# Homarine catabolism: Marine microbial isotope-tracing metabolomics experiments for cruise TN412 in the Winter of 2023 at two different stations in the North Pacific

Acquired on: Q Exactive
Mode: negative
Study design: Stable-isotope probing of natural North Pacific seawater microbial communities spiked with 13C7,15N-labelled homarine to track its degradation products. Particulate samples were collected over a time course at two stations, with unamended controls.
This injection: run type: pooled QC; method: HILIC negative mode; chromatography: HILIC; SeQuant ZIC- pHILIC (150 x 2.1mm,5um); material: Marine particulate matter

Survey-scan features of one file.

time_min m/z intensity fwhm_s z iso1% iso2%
21.42 117.020 8.0e4 6 - - -
21.42 141.066 5.3e4 27 - - -
21.43 165.077 1.2e5 24 - - -
21.43 107.037 7.5e4 19 - - -
21.43 146.054 6.5e4 23 - - -
21.43 196.063 6.1e4 19 - - -
21.43 219.088 5.4e4 23 - - -
21.43 96.044 4.5e4 12 - - -
21.48 148.062 4.6e4 37 - - -
21.51 128.034 4.7e4 13 - - -
21.54 236.915 7.2e4 17 - - -
21.56 137.940 1.7e5 130 - - -
21.60 227.916 4.6e4 38 - - -
21.62 216.089 1.2e5 7 - - -
21.62 85.040 8.0e4 11 - - -
21.62 164.065 4.8e4 34 - - -
21.63 133.051 4.7e5 72 - - -
21.63 76.987 4.5e5 4 - - -
21.63 157.051 3.8e5 23 - - -
21.63 138.066 3.2e5 67 - - -
21.63 166.062 2.3e5 10 - - -
21.63 114.019 1.9e5 7 - - -
21.63 138.030 1.8e5 7 - - -
21.63 98.035 1.8e5 20 - - -
21.63 190.073 1.6e5 11 - - -
21.63 104.024 1.4e5 5 - - -
21.63 178.062 1.4e5 12 - - -
21.63 161.083 1.3e5 7 - - -
21.63 117.020 1.2e5 7 - - -
21.63 205.073 1.1e5 7 - - -
21.63 137.046 1.1e5 7 - - -
21.63 135.067 1.0e5 5 - - -
21.63 85.003 9.9e4 7 - - -
21.63 180.077 9.3e4 7 - - -
21.63 176.057 7.9e4 21 - - -
21.63 115.014 7.8e4 8 - - -
21.63 99.055 6.9e4 7 - - -
21.63 218.104 6.6e4 7 - - -
21.63 158.035 6.5e4 19 - - -
21.63 168.077 6.4e4 6 - - -
21.63 96.019 5.9e4 64 - - -
21.63 255.100 5.9e4 15 - - -
21.63 168.041 5.9e4 53 - - -
21.63 230.105 5.8e4 42 - - -
21.63 190.062 5.6e4 30 - - -
21.63 126.019 5.5e4 23 - - -
21.63 215.010 5.5e4 136 - - -
21.63 229.084 5.5e4 40 - - -
21.63 69.016 5.5e4 10 - - -
21.63 218.068 5.5e4 12 - - -
21.63 241.084 5.4e4 12 - - -
21.63 116.034 5.4e4 32 - - -
21.63 185.046 5.2e4 34 - - -
21.63 153.066 4.8e4 10 - - -
21.63 167.057 4.8e4 27 - - -
21.63 124.059 4.6e4 8 - - -
21.63 181.073 4.5e4 36 - - -
21.67 61.004 1.1e5 15 - - -
21.67 214.081 1.0e5 12 - - -
21.67 286.889 6.2e4 21 - - -
21.68 61.027 6.7e4 18 - - -
21.71 96.044 4.4e4 19 - - -
21.73 61.017 3.9e5 7 - - -
21.74 117.020 9.4e4 8 - - -
21.76 203.929 6.3e4 34 - - -
21.78 245.914 5.3e4 16 - - -
21.81 93.033 2.7e5 4 - - -
21.81 94.963 5.6e4 43 - - -
21.81 136.014 4.5e4 18 - - -
21.84 61.027 7.5e4 19 - - -
21.84 185.046 5.4e4 7 - - -
21.85 169.051 5.7e4 37 - - -
21.87 61.036 6.5e4 32 - - -
21.92 61.017 3.7e5 13 - - -
21.96 171.138 4.6e4 21 - - -
21.98 199.062 6.0e4 5 - - -
22.01 87.044 2.4e5 57 - - -
22.01 66.017 5.6e4 6 - - -
22.01 174.941 4.6e4 13 - - -
22.03 93.033 3.0e5 46 - - -
22.04 61.027 7.3e4 39 - - -
22.04 222.930 4.7e4 61 - - -
22.04 126.019 4.4e4 35 - - -
22.06 223.925 5.3e4 9 - - -
22.07 61.001 2.4e5 9 - - -
22.10 214.081 1.0e5 18 - - -
22.10 127.014 4.7e4 27 - - -
22.17 244.904 7.5e4 39 - - -
22.17 171.138 5.0e4 29 - - -
22.17 338.896 4.7e4 16 - - -
22.17 304.921 4.6e4 9 - - -
22.20 166.957 6.8e4 10 - - -
22.20 188.939 6.0e4 32 - - -
22.21 141.001 8.3e4 29 - - -
22.21 217.073 5.4e4 12 - - -
22.21 149.962 4.9e4 32 - - -
22.21 199.073 4.4e4 44 - - -
22.24 289.897 4.5e4 10 - - -
22.34 248.922 4.6e4 37 - - -
22.37 109.941 9.0e4 25 - - -
